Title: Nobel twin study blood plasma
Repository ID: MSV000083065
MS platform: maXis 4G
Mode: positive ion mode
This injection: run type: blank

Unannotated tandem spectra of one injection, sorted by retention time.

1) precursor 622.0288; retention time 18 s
peak 622.0300 / 100
peak 540.0058 / 12
peak 477.9903 / 5
peak 455.9919 / 5
peak 267.9406 / 5
peak 558.0168 / 4
peak 227.9285 / 4
peak 475.9935 / 4
peak 393.9721 / 4
peak 331.9502 / 3

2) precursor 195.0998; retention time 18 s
peak 195.0974 / 100
peak 84.9596 / 32
peak 138.0703 / 21
peak 135.0390 / 20
peak 148.9973 / 14
peak 87.0460 / 13
peak 139.0389 / 13
peak 176.9885 / 12
peak 108.0359 / 12
peak 131.0009 / 12

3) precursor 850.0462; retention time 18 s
peak 808.0018 / 100
peak 809.0026 / 27
peak 245.9363 / 16
peak 850.0491 / 10
peak 675.9836 / 9
peak 563.9697 / 7
peak 299.9268 / 7
peak 175.9865 / 5
peak 248.9312 / 5
peak 247.9297 / 4

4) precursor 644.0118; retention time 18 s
peak 644.0164 / 100
peak 612.6482 / 24
peak 450.8651 / 20
peak 454.0128 / 18
peak 439.0409 / 16
peak 84.0805 / 15
peak 389.0127 / 15
peak 231.0086 / 15
peak 569.8034 / 15
peak 212.9904 / 14

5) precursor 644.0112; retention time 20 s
peak 644.0038 / 100
peak 308.8627 / 15
peak 434.7920 / 15
peak 506.6159 / 13
peak 440.9449 / 13
peak 358.4409 / 12
peak 573.9094 / 12
peak 500.9235 / 12
peak 283.1378 / 11
peak 247.0797 / 11

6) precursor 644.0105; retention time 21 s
peak 644.0086 / 100
peak 524.6566 / 24
peak 227.0427 / 20
peak 331.2185 / 19
peak 353.2381 / 17
peak 185.8575 / 16
peak 298.9242 / 16
peak 531.3123 / 16
peak 332.9211 / 13
peak 80.9510 / 12

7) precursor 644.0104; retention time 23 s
peak 644.0148 / 100
peak 420.9806 / 16
peak 358.8546 / 15
peak 225.8944 / 15
peak 496.1595 / 14
peak 501.3860 / 12
peak 340.8475 / 11
peak 445.3311 / 11
peak 311.1291 / 11
peak 400.8228 / 11

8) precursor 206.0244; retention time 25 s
peak 136.9538 / 100
peak 84.9592 / 96
peak 118.9422 / 91
peak 164.9854 / 40
peak 163.0314 / 38
peak 161.0108 / 26
peak 181.0391 / 24
peak 102.9493 / 20
peak 159.9732 / 18
peak 163.0117 / 18

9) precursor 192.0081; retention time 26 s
peak 84.9596 / 100
peak 164.9875 / 54
peak 162.9699 / 43
peak 181.0378 / 38
peak 182.9953 / 30
peak 100.9319 / 29
peak 119.0041 / 28
peak 183.0139 / 25
peak 149.0111 / 22
peak 144.9951 / 21

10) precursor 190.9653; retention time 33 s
peak 84.9604 / 100
peak 162.0093 / 29
peak 163.0255 / 20
peak 174.9968 / 13
peak 181.0419 / 13
peak 89.9450 / 12
peak 130.9638 / 9
peak 146.9776 / 9
peak 165.9978 / 9
peak 99.0469 / 9

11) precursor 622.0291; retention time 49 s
peak 622.0266 / 100
peak 540.0033 / 13
peak 227.9272 / 5
peak 228.9088 / 5
peak 477.9812 / 5
peak 227.9576 / 4
peak 455.9869 / 4
peak 393.9776 / 4
peak 316.9428 / 4
peak 331.9516 / 4

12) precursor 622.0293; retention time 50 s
peak 622.0290 / 100
peak 540.0024 / 11
peak 287.9514 / 8
peak 243.9389 / 7
peak 227.9277 / 5
peak 245.9354 / 5
peak 247.9302 / 5
peak 290.9306 / 5
peak 477.9907 / 5
peak 558.0247 / 5

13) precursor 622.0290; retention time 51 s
peak 622.0322 / 100
peak 540.0033 / 11
peak 558.0189 / 10
peak 413.9765 / 9
peak 243.9399 / 5
peak 475.9879 / 5
peak 274.9299 / 5
peak 477.9855 / 5
peak 268.9872 / 4
peak 455.9866 / 4

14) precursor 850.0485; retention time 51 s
peak 808.0076 / 100
peak 850.0535 / 44
peak 245.9390 / 19
peak 809.0093 / 18
peak 227.9236 / 14
peak 675.9815 / 13
peak 164.9599 / 11
peak 236.9618 / 11
peak 807.9219 / 7
peak 175.0329 / 7

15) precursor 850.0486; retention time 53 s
peak 808.0076 / 100
peak 808.9987 / 50
peak 523.9577 / 15
peak 319.9344 / 15
peak 165.9438 / 13
peak 245.9393 / 12
peak 315.9403 / 11
peak 326.8036 / 10
peak 318.9180 / 10
peak 850.0405 / 10

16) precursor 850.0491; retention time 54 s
peak 808.0032 / 100
peak 809.0022 / 29
peak 850.0518 / 21
peak 675.9858 / 12
peak 411.9355 / 9
peak 451.9547 / 9
peak 693.9851 / 8
peak 245.9405 / 7
peak 247.9319 / 6
peak 238.9471 / 6

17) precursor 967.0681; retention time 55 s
peak 922.0056 / 100
peak 923.0088 / 24
peak 321.9373 / 19
peak 167.9443 / 14
peak 319.9377 / 11
peak 831.7294 / 10
peak 924.0217 / 10
peak 429.1053 / 10
peak 703.2505 / 9
peak 921.9113 / 9

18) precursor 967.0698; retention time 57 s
peak 922.0085 / 100
peak 789.9951 / 26
peak 923.0002 / 20
peak 321.9326 / 11
peak 565.9534 / 11
peak 678.9766 / 10
peak 173.9728 / 9
peak 228.9284 / 9
peak 319.9430 / 9
peak 451.9591 / 9

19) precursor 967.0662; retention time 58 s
peak 922.0126 / 100
peak 346.9564 / 17
peak 557.2648 / 17
peak 923.0067 / 16
peak 545.9733 / 16
peak 677.9661 / 16
peak 665.7169 / 15
peak 247.9286 / 14
peak 460.4070 / 14
peak 447.4061 / 13

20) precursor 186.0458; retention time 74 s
peak 84.9592 / 100
peak 125.9864 / 30
peak 114.9574 / 29
peak 159.9690 / 27
peak 161.9724 / 20
peak 141.9603 / 19
peak 116.9731 / 17
peak 143.9988 / 16
peak 102.9703 / 15
peak 157.9775 / 14

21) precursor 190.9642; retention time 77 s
peak 84.9594 / 100
peak 143.9971 / 44
peak 181.0410 / 20
peak 144.9598 / 20
peak 163.0292 / 20
peak 125.9911 / 17
peak 124.9586 / 14
peak 181.0073 / 14
peak 125.0030 / 14
peak 174.1249 / 13

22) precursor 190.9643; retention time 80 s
peak 84.9611 / 100
peak 146.9745 / 21
peak 162.9668 / 19
peak 181.0412 / 17
peak 143.9969 / 15
peak 115.9525 / 12
peak 121.9655 / 10
peak 108.9579 / 10
peak 125.0094 / 10
peak 158.9769 / 10

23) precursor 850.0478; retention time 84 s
peak 807.9949 / 100
peak 850.0486 / 18
peak 809.0135 / 15
peak 675.9824 / 13
peak 808.8365 / 8
peak 810.0179 / 6
peak 143.0518 / 6
peak 339.9272 / 6
peak 614.6731 / 6
peak 692.1965 / 5

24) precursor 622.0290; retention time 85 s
peak 622.0299 / 100
peak 540.0030 / 11
peak 541.0158 / 5
peak 415.9709 / 4
peak 475.9908 / 4
peak 229.9195 / 4
peak 289.9417 / 4
peak 477.9904 / 3
peak 287.9453 / 3
peak 393.9687 / 3

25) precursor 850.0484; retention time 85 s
peak 807.9993 / 100
peak 808.9979 / 16
peak 850.0380 / 13
peak 563.9611 / 11
peak 686.3728 / 9
peak 678.3635 / 9
peak 319.9375 / 8
peak 139.0786 / 8
peak 332.9716 / 7
peak 675.9117 / 7

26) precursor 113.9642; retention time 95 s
peak 113.9637 / 100
peak 90.9448 / 19
peak 97.0268 / 18
peak 88.0282 / 14
peak 96.8959 / 11

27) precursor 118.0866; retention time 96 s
peak 118.0863 / 100
peak 88.0194 / 5

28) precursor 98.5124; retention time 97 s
peak 87.0058 / 100
peak 96.0096 / 70
peak 77.9999 / 15
peak 89.0020 / 12
peak 87.9978 / 12
peak 77.0008 / 11
peak 87.0521 / 11
peak 86.9578 / 11
peak 90.9443 / 7
peak 87.1171 / 7

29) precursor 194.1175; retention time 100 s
peak 194.1210 / 100
peak 135.0419 / 23
peak 105.9505 / 8
peak 152.9332 / 8
peak 134.9405 / 8
peak 146.9969 / 8
peak 140.0356 / 8
peak 153.0196 / 8
peak 175.9328 / 7
peak 132.8916 / 7

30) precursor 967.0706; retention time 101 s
peak 922.0131 / 100
peak 468.1847 / 24
peak 430.8961 / 23
peak 367.9304 / 22
peak 541.9376 / 20
peak 227.9264 / 19
peak 417.3715 / 19
peak 316.9189 / 18
peak 421.8035 / 18
peak 83.0221 / 17

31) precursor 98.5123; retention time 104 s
peak 87.0055 / 100
peak 96.0102 / 41
peak 88.0219 / 13
peak 81.0740 / 11
peak 90.9473 / 5

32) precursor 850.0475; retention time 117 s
peak 807.9986 / 100
peak 808.9967 / 47
peak 850.0373 / 16
peak 675.9737 / 13
peak 227.9247 / 13
peak 232.9282 / 11
peak 150.1045 / 9
peak 523.9581 / 9
peak 458.9039 / 9
peak 543.9564 / 9

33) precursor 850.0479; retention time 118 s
peak 808.0037 / 100
peak 850.0530 / 32
peak 809.0116 / 27
peak 185.9499 / 15
peak 724.8633 / 12
peak 471.4566 / 10
peak 685.0626 / 10
peak 579.8433 / 9
peak 787.6324 / 9
peak 452.9658 / 8

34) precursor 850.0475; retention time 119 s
peak 808.0043 / 100
peak 809.0054 / 22
peak 850.0497 / 14
peak 675.9689 / 9
peak 563.9694 / 8
peak 596.2838 / 8
peak 674.8481 / 8
peak 236.9615 / 8
peak 107.9301 / 8
peak 227.9402 / 8

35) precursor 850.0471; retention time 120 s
peak 807.9977 / 100
peak 809.0048 / 26
peak 850.0543 / 19
peak 807.6560 / 9
peak 545.4507 / 9
peak 400.9426 / 9
peak 809.9906 / 9
peak 227.9301 / 8
peak 339.9476 / 8
peak 631.8306 / 8

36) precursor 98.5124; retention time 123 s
peak 87.0053 / 100
peak 96.0091 / 62
peak 77.9993 / 24
peak 96.1173 / 11
peak 96.9651 / 7
peak 95.9088 / 5
peak 82.9919 / 4
peak 90.9415 / 4

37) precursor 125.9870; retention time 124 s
peak 84.9596 / 100
peak 111.9433 / 17
peak 102.9693 / 15
peak 110.9744 / 11

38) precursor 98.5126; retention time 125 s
peak 87.0044 / 100
peak 96.0099 / 85
peak 77.9997 / 18
peak 88.0063 / 12
peak 80.9917 / 9
peak 97.0107 / 9
peak 76.0191 / 8
peak 94.0294 / 8
peak 85.0215 / 4

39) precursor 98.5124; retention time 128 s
peak 87.0044 / 100
peak 96.0103 / 45
peak 77.9974 / 13
peak 76.0221 / 10
peak 95.0114 / 7
peak 85.0197 / 7

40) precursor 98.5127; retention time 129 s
peak 87.0026 / 100
peak 96.0109 / 49
peak 77.9968 / 29
peak 88.0245 / 10
peak 76.0181 / 9
peak 85.0225 / 8

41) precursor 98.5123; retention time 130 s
peak 87.0045 / 100
peak 96.0097 / 90
peak 97.0090 / 10
peak 89.0007 / 8
peak 86.0081 / 7
peak 77.9984 / 7
peak 88.0240 / 7
peak 95.0111 / 3

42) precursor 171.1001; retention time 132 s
peak 171.1016 / 100
peak 84.9609 / 25
peak 147.9481 / 25
peak 162.0095 / 22
peak 157.0738 / 18
peak 111.0546 / 17
peak 131.9310 / 17
peak 106.0198 / 16
peak 105.0316 / 14
peak 141.9550 / 13

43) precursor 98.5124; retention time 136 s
peak 96.0088 / 100
peak 87.0051 / 90
peak 78.0011 / 28
peak 95.0221 / 16
peak 82.9973 / 14
peak 88.0238 / 10
peak 97.0088 / 6

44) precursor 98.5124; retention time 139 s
peak 87.0045 / 100
peak 96.0090 / 30
peak 77.9997 / 15

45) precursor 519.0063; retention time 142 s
peak 507.4994 / 100
peak 498.4893 / 55
peak 499.0042 / 15
peak 452.5009 / 13
peak 147.9624 / 12
peak 393.3064 / 11
peak 501.5220 / 11
peak 222.9493 / 10
peak 335.0833 / 9
peak 418.8906 / 9

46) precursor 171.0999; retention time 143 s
peak 171.1017 / 100
peak 131.9273 / 20
peak 165.0090 / 16
peak 149.9377 / 16
peak 100.0764 / 15
peak 109.1031 / 14
peak 147.9602 / 12
peak 113.9640 / 11
peak 125.9612 / 11
peak 128.9838 / 11

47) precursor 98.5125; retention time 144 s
peak 87.0045 / 100
peak 96.0084 / 25
peak 78.0014 / 16
peak 86.0069 / 8
peak 96.0537 / 8
peak 88.0060 / 5
peak 80.9911 / 5

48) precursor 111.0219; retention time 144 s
peak 87.0041 / 100
peak 96.0096 / 61
peak 82.9938 / 16
peak 88.0050 / 16
peak 105.0146 / 13
peak 97.0105 / 12
peak 88.0255 / 11
peak 77.9977 / 10
peak 97.0305 / 8
peak 85.0230 / 7

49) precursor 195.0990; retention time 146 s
peak 195.0975 / 100
peak 179.0955 / 18
peak 97.0551 / 12
peak 131.9484 / 12
peak 138.0702 / 12
peak 171.9630 / 11
peak 179.0485 / 11
peak 115.9572 / 10
peak 89.0570 / 9
peak 143.9742 / 9

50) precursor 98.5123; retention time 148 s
peak 96.0102 / 100
peak 87.0047 / 52
peak 80.9717 / 9
peak 82.0139 / 9
peak 95.0092 / 8
peak 82.9967 / 7
peak 78.0002 / 2

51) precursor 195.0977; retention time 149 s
peak 135.0455 / 100
peak 136.9630 / 57
peak 181.0157 / 46
peak 105.0376 / 40
peak 81.9587 / 39
peak 85.0651 / 35
peak 89.0651 / 35
peak 124.9677 / 35
peak 136.0089 / 35
peak 133.0675 / 31

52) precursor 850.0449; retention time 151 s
peak 807.9970 / 100
peak 675.9796 / 25
peak 850.0371 / 21
peak 809.0052 / 16
peak 494.3663 / 13
peak 431.9373 / 11
peak 689.3079 / 11
peak 348.8971 / 10
peak 329.9812 / 10
peak 528.7891 / 9

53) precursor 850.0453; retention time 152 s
peak 808.0080 / 100
peak 809.0189 / 24
peak 675.9775 / 10
peak 175.9887 / 8
peak 668.0854 / 8
peak 717.4388 / 8
peak 538.8289 / 7
peak 233.9799 / 7
peak 216.9569 / 7
peak 389.0028 / 7

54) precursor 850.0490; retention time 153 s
peak 808.0031 / 100
peak 299.9375 / 17
peak 675.9720 / 17
peak 245.9381 / 16
peak 809.0036 / 14
peak 693.9904 / 13
peak 543.9492 / 11
peak 247.9394 / 10
peak 522.7404 / 10
peak 359.9409 / 10

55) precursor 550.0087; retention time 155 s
peak 526.9933 / 100
peak 507.4931 / 38
peak 527.4888 / 32
peak 519.5345 / 28
peak 133.9689 / 27
peak 527.9924 / 26
peak 520.0061 / 23
peak 498.4889 / 23
peak 115.9579 / 20
peak 445.0719 / 20

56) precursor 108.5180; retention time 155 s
peak 87.0051 / 100
peak 96.0061 / 34
peak 77.9976 / 23
peak 97.0319 / 20
peak 96.0353 / 13
peak 97.0005 / 13
peak 86.0039 / 12
peak 98.0178 / 10
peak 95.0114 / 9
peak 91.9041 / 6

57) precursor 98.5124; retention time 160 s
peak 87.0040 / 100
peak 96.0093 / 83
peak 89.9404 / 18
peak 78.0000 / 9

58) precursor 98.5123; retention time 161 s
peak 87.0044 / 100
peak 96.0091 / 81
peak 80.9996 / 7
peak 95.0238 / 7
peak 88.0043 / 6
peak 94.0205 / 6
peak 82.9966 / 6
peak 78.0015 / 5
peak 89.9591 / 5
peak 80.9727 / 4

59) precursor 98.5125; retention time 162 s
peak 87.0031 / 100
peak 88.0235 / 12
peak 90.9495 / 10

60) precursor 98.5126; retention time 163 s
peak 87.0040 / 100
peak 96.0099 / 68
peak 86.0090 / 10
peak 82.9967 / 10
peak 86.9342 / 9
peak 88.0233 / 7
peak 88.0068 / 6
peak 77.9990 / 6
peak 95.0115 / 6
peak 81.9382 / 4
